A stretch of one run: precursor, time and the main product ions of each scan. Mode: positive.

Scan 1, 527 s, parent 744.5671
strong (>30%): 184.0729 603.5322
medium (5-30%): 111.1156 114.1385 117.0923 185.0764 245.2275 263.2394 267.2700 283.2585 369.3352 375.2841 506.3606 604.5314 605.5280 741.4802
weak (<5%): 120.9632 121.1054 123.1196 149.0959 186.0824 205.0948 207.1324 277.2173 414.4969 483.3634 603.6791 618.1978

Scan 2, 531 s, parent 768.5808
strong (>30%): 184.0737
medium (5-30%): 95.0527 124.9971 126.0148 185.0755 310.3119 341.2982 625.5239 627.5399 628.5354 629.5641 765.4289 768.5874
weak (<5%): 112.0036 126.0705 133.1028 138.0534 144.0686 186.0721 204.0878 256.8285 265.2685 315.1928 331.2882 441.2144 482.3235 630.5562 766.5513

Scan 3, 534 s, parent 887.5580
strong (>30%): 184.0742 341.3058 627.5292 628.5377
medium (5-30%): 66.0509 106.9210 123.1183 137.0601 161.1417 166.0805 171.1242 183.1113 185.0775 187.1439 335.0748 361.2651 459.3308 485.3707 524.3541 546.7945 585.2664 686.5062 833.5802 852.5420 854.5525 874.7441 883.5641 884.5309

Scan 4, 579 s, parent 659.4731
strong (>30%): 659.4695
medium (5-30%): 118.0992 121.1012 124.0480 131.0903 133.0916 138.0584 166.0964 177.1151 189.1103 189.1622 209.0799 223.0952 229.1751 250.2457 310.3073 311.2885 313.3013 389.1778 396.3159 404.3300 549.3233 599.4290 629.4542 635.4030 639.4531 650.2706 657.3662

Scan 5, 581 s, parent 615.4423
strong (>30%): 615.4446
medium (5-30%): 103.0051 104.1156 123.1151 133.0880 138.0533 139.0782 178.9499 197.1062 259.1751 267.0943 284.1439 315.1927 324.2668 339.2774 341.3199 346.0996 397.3761 401.3229 423.1615 445.3629 487.3964 494.4035 508.2630 512.1738 573.3632 575.2448 613.3976

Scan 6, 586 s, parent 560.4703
strong (>30%): 119.0926 133.0639 150.1353 178.0791 179.0667 197.0870 197.1568 199.0966 203.0730 208.1289 217.0733 222.1636 232.1303 235.0956 274.0987 276.1155 290.1367 336.1325 350.2507 362.0068 388.2466 406.2583 446.2418 448.2638 448.3471 449.2725 498.3619 558.3738

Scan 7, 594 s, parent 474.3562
strong (>30%): 362.2321 474.3524
medium (5-30%): 95.0549 105.0714 125.0641 149.0210 149.1375 150.0249 151.0370 152.1653 153.0616 166.1041 171.1010 183.0663 216.0732 250.9601 263.2368 287.1483 305.1361 347.1370 361.1938 363.2388 364.2233 365.2597 389.0995 427.2906 457.2176 469.7563

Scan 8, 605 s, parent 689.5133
strong (>30%): 184.0730 689.5158
medium (5-30%): 98.9801 101.8825 111.1197 121.1075 125.0927 134.0884 165.0576 193.0142 235.1381 263.2264 284.1642 303.1697 321.2416 351.2444 356.2805 387.2852 391.2856 395.2078 406.2204 423.2354 457.3099 595.1234 610.4736 632.4448 656.5953 686.6983

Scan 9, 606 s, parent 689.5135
strong (>30%): 689.5147
medium (5-30%): 112.0480 115.0771 123.0426 125.1328 133.0846 133.1030 134.0863 171.1112 175.0680 177.1096 179.1258 184.0727 197.0843 198.1545 203.1241 207.1412 249.0802 284.1462 289.1692 295.1490 321.1892 353.2071 407.2487 523.2695 637.4283 687.4687 687.5232

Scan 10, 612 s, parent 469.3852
strong (>30%): 469.3838
medium (5-30%): 81.0734 95.0914 137.0601 137.1050 151.1098 173.0561 185.0289 202.0740 202.1701 209.0793 235.2385 251.1262 283.0760 309.1134 340.3289 368.3078 371.3775 387.4022 391.3403 426.3323 427.4124 461.3568 465.8938 466.5335 467.0830 467.2050 467.3752

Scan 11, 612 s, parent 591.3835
strong (>30%): 591.3780
medium (5-30%): 87.0429 95.0856 137.0629 176.0685 184.0703 184.0999 187.0298 187.0705 195.0631 211.0643 212.2674 213.0749 229.0709 249.1079 277.1078 298.2733 309.1273 310.3077 311.1192 322.0013 419.2377 479.2631 481.2831 529.3884 533.0812 551.2521 589.4182

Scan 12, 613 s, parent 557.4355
strong (>30%): 557.4356
medium (5-30%): 95.0526 104.1074 119.0814 125.0969 160.9359 177.1276 177.1590 184.9800 195.1045 197.0502 209.0762 213.0876 219.1658 245.2979 255.2282 313.2859 328.1834 329.4090 351.2065 367.2172 447.1134 472.3385 493.2941 497.2756 503.4740 555.2679 555.3601

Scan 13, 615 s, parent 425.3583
strong (>30%): 425.3581
medium (5-30%): 78.0487 95.0874 112.0854 117.0705 163.1423 181.0833 186.1226 226.1359 248.0952 266.1137 316.0609 323.2541 324.3179 326.3386 345.1124 354.3014 421.2412 422.3353 423.1527 423.1936
weak (<5%): 135.0797 157.0135 227.1863 333.2297 370.0872 377.8483 380.3524

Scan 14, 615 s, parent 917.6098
strong (>30%): 415.1742 471.2362 472.2363 527.2964 563.2246 581.2341 637.2978 675.3489
medium (5-30%): 181.0833 184.0781 414.4797 416.1756 448.3415 473.2388 500.3165 528.3019 564.2531 582.2319 583.3579 619.2876 638.2949 676.3502 693.3661 694.3624 731.4206 749.4294 750.4347 787.4822

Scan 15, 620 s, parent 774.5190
strong (>30%): 184.0728 774.5085
medium (5-30%): 48.9656 86.0988 89.0612 107.0858 120.9678 124.9959 184.1058 185.0784 209.0711 260.7783 263.1623 289.2437 334.1986 402.1423 599.5113 629.5472 630.5472 633.5123 673.5078 697.4681 731.4850 756.5458 759.5411 771.5099 772.4857 772.5374

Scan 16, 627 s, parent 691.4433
strong (>30%): 632.4425 685.4357 687.4376 688.4734 689.4834
medium (5-30%): 184.0700 234.1250 251.0922 251.1179 252.1069 252.2689 262.1397 267.0792 272.1303 308.1505 348.2493 381.0799 439.2962 513.5535 516.3250 517.3252 576.3417 577.3470 607.4053 628.4561 671.4935 686.4458 688.5988

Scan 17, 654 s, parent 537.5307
strong (>30%): 282.2784
medium (5-30%): 108.0626 139.0358 141.0517 143.8798 165.0163 177.2307 189.0876 193.1127 195.0961 213.1049 225.0908 242.9064 255.1169 281.1324 281.2943 282.3266 282.3389 283.2777 287.2008 295.2538 299.3015 300.3058 311.2980 351.2025 364.1760 381.1902 481.3042

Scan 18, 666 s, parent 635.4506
strong (>30%): 521.2994 635.4492
medium (5-30%): 124.0877 170.0986 192.1455 207.1212 209.1142 233.1279 264.2630 267.1533 279.1505 282.3188 283.2739 290.1977 319.2470 410.1904 449.7837 491.3770 501.3236 509.7932 509.8651 522.9285 523.3328 524.3292 578.0240 579.3773 587.3953 633.4312

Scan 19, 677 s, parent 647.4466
strong (>30%): 647.4485
medium (5-30%): 130.1635 174.9289 193.0535 193.0894 209.7877 217.1850 223.0983 267.2252 279.1509 321.1613 338.1554 363.2567 371.1989 377.2129 383.3687 385.1299 391.2474 393.2631 462.2952 490.3516 521.3940 560.3691 573.4556 575.3517 611.5598 645.4120 645.4760

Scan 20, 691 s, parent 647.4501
strong (>30%): 645.4963 647.4479
medium (5-30%): 131.1111 190.0577 198.1216 212.0613 213.0717 250.1488 259.1252 283.2715 301.9885 305.1818 307.1540 327.1780 383.9143 401.3067 431.3938 455.2314 460.3393 475.3118 512.1854 527.2985 535.3270 536.3267 585.5294 588.4310 606.7772 627.5892

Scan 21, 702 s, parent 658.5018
strong (>30%): 546.3771 656.4868 658.4963
medium (5-30%): 80.9467 125.0864 158.9707 161.0779 191.0315 208.8818 225.0772 227.1965 243.0881 258.9233 262.1221 265.1690 268.1782 282.2783 321.2468 370.2345 434.2566 455.1841 513.3775 544.3533 545.3771 547.4001 560.5057 609.5117 655.4877

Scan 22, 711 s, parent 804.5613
strong (>30%): 184.0742
medium (5-30%): 87.1154 135.0941 139.0762 144.1118 157.1203 176.1349 206.1383 217.1701 221.1368 235.1576 249.1713 255.1211 313.1991 319.0022 353.0168 415.1210 429.1166 487.3668 501.2614 545.1426 628.4917 665.5046 719.7821 738.5040 758.5499 802.1865 802.8961

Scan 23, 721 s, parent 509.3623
strong (>30%): 509.3629
medium (5-30%): 84.0919 97.0653 123.1042 151.1462 168.0127 174.9915 201.1090 218.1669 240.9684 254.1121 265.1489 274.2686 279.2034 283.2734 287.1786 371.1526 377.8106 417.3834 429.3055 443.4232 445.2753 469.2986 469.3788 477.5423 493.4950 507.3511 507.4008

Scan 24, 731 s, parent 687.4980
strong (>30%): 685.4360 687.4995
medium (5-30%): 89.0595 124.0880 166.9790 175.0972 178.0079 183.2144 242.9666 243.3044 247.0206 272.2332 273.1428 287.1216 295.1530 307.2337 310.1150 335.2230 357.1463 411.2749 460.2364 503.1198 546.4948 549.5148 648.9742 683.5592 684.4204 685.5386

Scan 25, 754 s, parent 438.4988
strong (>30%): 438.4995
medium (5-30%): 107.0894 124.0907 125.0256 137.1110 151.0410 151.1168 156.1726 179.0053 186.8880 196.1107 207.2032 213.0118 219.1302 226.9435 242.0054 242.2826 243.2967 293.1363 299.3425 301.0473 303.3003 315.1530 329.2101 399.3151 418.2027 419.2806 420.3070

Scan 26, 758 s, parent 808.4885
strong (>30%): 184.0719 808.4876
medium (5-30%): 87.0450 131.0768 160.9594 164.0100 167.9789 176.0454 206.1471 207.9950 233.1799 235.2729 247.1987 291.2319 333.9248 374.7461 416.2482 480.2560 487.2269 511.2133 554.3575 586.1925 625.4982 671.5004 742.5944 769.4916 771.2393 804.5595

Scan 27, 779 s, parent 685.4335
strong (>30%): 241.0700 560.5006 685.4299
medium (5-30%): 123.1168 169.0467 175.0985 177.1112 186.1900 195.0957 221.0556 256.2065 293.1734 299.1427 361.2677 398.2547 456.1694 463.2528 496.2597 507.4547 514.3605 552.3254 553.2635 561.4982 569.4835 608.3937 681.5494 682.4683 683.6528

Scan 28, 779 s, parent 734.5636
strong (>30%): 184.0735
medium (5-30%): 86.0993 129.0717 133.0930 135.0841 145.1005 158.9570 164.0074 179.1035 185.0769 237.2725 284.2668 301.1642 313.2704 345.1818 390.4193 392.2586 399.2312 410.2686 458.3627 596.4536 597.4871 598.4836 613.4543 730.6337 730.6713 731.5356 734.5676

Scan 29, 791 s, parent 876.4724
strong (>30%): 808.4894 809.4910
medium (5-30%): 120.0968 124.0831 129.0743 146.9820 174.9441 184.0738 200.9566 226.9441 283.1163 397.1979 421.2624 474.0862 478.9070 480.3044 487.2912 530.2672 548.1904 623.5020 650.5021 657.1862 693.4920 750.5068 808.5822 810.4791 810.5477 874.5157

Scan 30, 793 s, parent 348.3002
strong (>30%): 148.1248 191.1394 230.1978
medium (5-30%): 80.0748 81.1171 107.0879 112.1054 121.1226 124.1151 132.8955 133.0995 143.0970 143.1256 149.1091 150.0987 172.1176 186.1698 187.1068 189.1711 206.1926 230.1481 231.2028 244.1780 248.2139 249.2115 253.2195 288.2280 333.2452

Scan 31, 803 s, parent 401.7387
strong (>30%): 367.1935
medium (5-30%): 49.9469 107.0489 126.0954 135.0827 135.1150 162.0236 184.0742 238.0341 272.8680 283.2594 291.8665 296.2955 297.3031 299.1792 303.2328 304.1439 336.9063 340.2330 341.0345 344.1915 356.8745 368.1983 369.1947 371.1452 385.2016 385.2780 399.3038

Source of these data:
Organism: Mus musculus
MS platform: maXis
Preparation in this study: Tissue and swab extracts in ethanol-water (9:1) or methanol-water (1:1) with sulfa drug internal standards; reverse phase C18 LC-MS, ESI positive, maXis impact HD QTOF.
Genotype: specific pathogen free
Method: extraction ethanol-water (9:1); C18 positive ESI
Sex: female
Health: healthy
Extract: ethanol-water (9:1)
Study: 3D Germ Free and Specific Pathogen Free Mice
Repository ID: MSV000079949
